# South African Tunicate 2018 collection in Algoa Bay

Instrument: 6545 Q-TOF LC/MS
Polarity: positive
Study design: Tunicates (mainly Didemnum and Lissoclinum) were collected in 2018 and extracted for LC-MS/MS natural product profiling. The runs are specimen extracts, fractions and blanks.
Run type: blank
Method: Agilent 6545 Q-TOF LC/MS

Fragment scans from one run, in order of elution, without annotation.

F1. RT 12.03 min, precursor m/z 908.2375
73.0468 (8), 223.0650 (10), 281.0511 (11), 297.0812 (9), 355.0693 (32), 356.0703 (9), 357.0683 (5), 371.1015 (100), 372.1024 (35), 373.1021 (16), 374.1016 (5), 429.0891 (25), 430.0876 (6), 445.1194 (39), 446.1201 (19), 447.1191 (12), 503.1061 (6), 519.1352 (6), 908.2403 (9)

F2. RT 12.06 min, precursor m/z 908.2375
221.0843 (5), 223.0637 (8), 281.0511 (23), 297.0816 (14), 299.0620 (5), 299.0775 (5), 341.0172 (4), 355.0690 (27), 356.0692 (9), 371.1018 (100), 372.1020 (36), 373.0972 (19), 429.0881 (23), 430.0862 (8), 445.1197 (42), 446.1212 (21), 447.1168 (17), 448.1171 (5), 519.1356 (6), 520.1356 (5), 908.2387 (6)

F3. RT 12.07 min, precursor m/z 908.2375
73.0467 (31), 147.0652 (14), 207.0302 (10), 221.0853 (8), 223.0638 (20), 224.0663 (6), 225.0614 (7), 266.9985 (29), 268.0006 (5), 268.9978 (8), 281.0512 (51), 282.0506 (11), 283.0483 (6), 297.0787 (8), 298.0858 (5), 341.0171 (47), 342.0174 (12), 343.0151 (9), 355.0699 (100), 356.0697 (32), 357.0676 (18), 371.1013 (16), 429.0890 (15), 430.0878 (17), 431.0887 (5), 432.0849 (5)

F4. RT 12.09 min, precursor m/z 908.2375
73.0467 (36), 74.0470 (4), 147.0659 (12), 207.0325 (5), 223.0642 (22), 224.0646 (9), 266.9999 (16), 281.0507 (47), 282.0495 (5), 283.0466 (12), 341.0182 (48), 342.0161 (18), 343.0162 (12), 355.0686 (100), 356.0702 (35), 357.0678 (24), 358.0681 (14), 371.0990 (13), 373.0989 (6), 429.0889 (18), 430.0897 (8), 431.0859 (5)

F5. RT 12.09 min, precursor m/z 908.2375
73.0470 (100), 74.0475 (9), 147.0650 (14), 148.0668 (4), 207.0315 (25), 223.0645 (5), 225.0588 (5), 266.9986 (44), 267.9993 (11), 268.9952 (6), 281.0513 (32), 282.0503 (6), 324.9835 (4), 341.0185 (19), 342.0175 (9), 355.0673 (12)

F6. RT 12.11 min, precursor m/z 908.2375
73.0465 (4), 97.0649 (5), 119.0522 (4), 223.0625 (12), 226.0598 (4), 281.0517 (16), 282.0506 (5), 297.0801 (18), 341.0175 (9), 355.0711 (30), 356.0728 (11), 357.0650 (7), 371.1016 (100), 372.1008 (57), 373.1001 (33), 374.1002 (5), 429.0885 (31), 430.0857 (7), 431.0894 (6), 445.1206 (54), 446.1193 (37), 447.1172 (17), 448.1178 (5), 908.2382 (9)

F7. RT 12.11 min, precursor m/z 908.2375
73.0474 (36), 74.0479 (11), 147.0661 (10), 207.0325 (6), 221.0797 (6), 223.0645 (14), 224.0690 (5), 266.9997 (44), 267.9958 (6), 281.0504 (41), 282.0526 (19), 283.0469 (8), 297.0795 (5), 341.0151 (40), 342.0169 (17), 343.0132 (8), 343.0396 (4), 355.0709 (100), 356.0735 (46), 357.0683 (16), 371.1013 (18), 372.1031 (7), 429.0871 (13), 430.0872 (11), 822.7674 (4)

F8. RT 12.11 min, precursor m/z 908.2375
73.0472 (100), 74.0494 (8), 79.0540 (4), 147.0653 (22), 149.0450 (4), 207.0333 (25), 223.0647 (5), 266.9988 (47), 267.9984 (21), 268.9985 (12), 281.0506 (37), 282.0501 (21), 341.0175 (31), 342.0186 (5), 343.0170 (7), 355.0685 (20), 356.0681 (5)

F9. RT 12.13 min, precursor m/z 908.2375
73.0468 (5), 179.1548 (6), 185.1159 (6), 223.0656 (7), 281.0490 (11), 282.0438 (4), 297.0806 (11), 299.0663 (5), 342.0171 (6), 355.0704 (54), 356.0708 (17), 371.1014 (100), 372.1014 (43), 373.1000 (13), 374.0988 (4), 429.0871 (27), 430.0887 (17), 431.0978 (4), 434.0836 (6), 445.1193 (78), 446.1201 (35), 447.1190 (30), 448.1130 (6), 520.1405 (4), 521.1304 (7), 908.2394 (12)

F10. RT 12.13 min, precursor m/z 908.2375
73.0471 (49), 111.1152 (6), 147.0662 (11), 160.1039 (5), 177.0904 (7), 207.0361 (9), 223.0635 (22), 224.0679 (7), 266.9983 (44), 267.9960 (7), 268.9929 (8), 281.0497 (52), 282.0517 (13), 297.0800 (13), 341.0184 (69), 342.0188 (28), 343.0146 (10), 355.0699 (100), 356.0691 (53), 357.0671 (30), 358.0683 (12), 371.1002 (17), 372.1002 (11), 415.0392 (10), 416.0313 (9), 429.0887 (33), 430.0855 (20), 569.4833 (7)

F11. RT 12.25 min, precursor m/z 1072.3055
57.0346 (5), 59.0490 (10), 221.0831 (8), 223.0620 (12), 281.0518 (8), 343.0094 (5), 355.0707 (56), 356.0696 (15), 357.0695 (12), 358.0748 (5), 369.1211 (7), 371.1016 (100), 372.1029 (36), 373.0977 (15), 429.0875 (18), 430.0872 (20), 431.0904 (6), 445.1199 (49), 446.1206 (33), 447.1166 (13), 503.1089 (17), 504.1034 (5), 505.1070 (8), 519.1352 (10), 522.1357 (7), 577.1313 (9), 1038.2678 (6), 1039.2670 (6)

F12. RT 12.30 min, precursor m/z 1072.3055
73.0470 (7), 101.0963 (8), 223.0612 (12), 281.0502 (14), 282.0517 (14), 295.1041 (10), 297.0798 (5), 341.0186 (10), 355.0700 (59), 356.0700 (21), 357.0679 (11), 371.0995 (100), 372.1017 (25), 373.0983 (16), 429.0890 (25), 430.0885 (30), 431.0850 (8), 445.1182 (57), 446.1206 (27), 447.1184 (19), 448.1114 (9), 503.1063 (26), 505.1068 (8), 519.1339 (7), 520.1414 (6), 578.1284 (6), 1038.2629 (6), 1039.2697 (7)
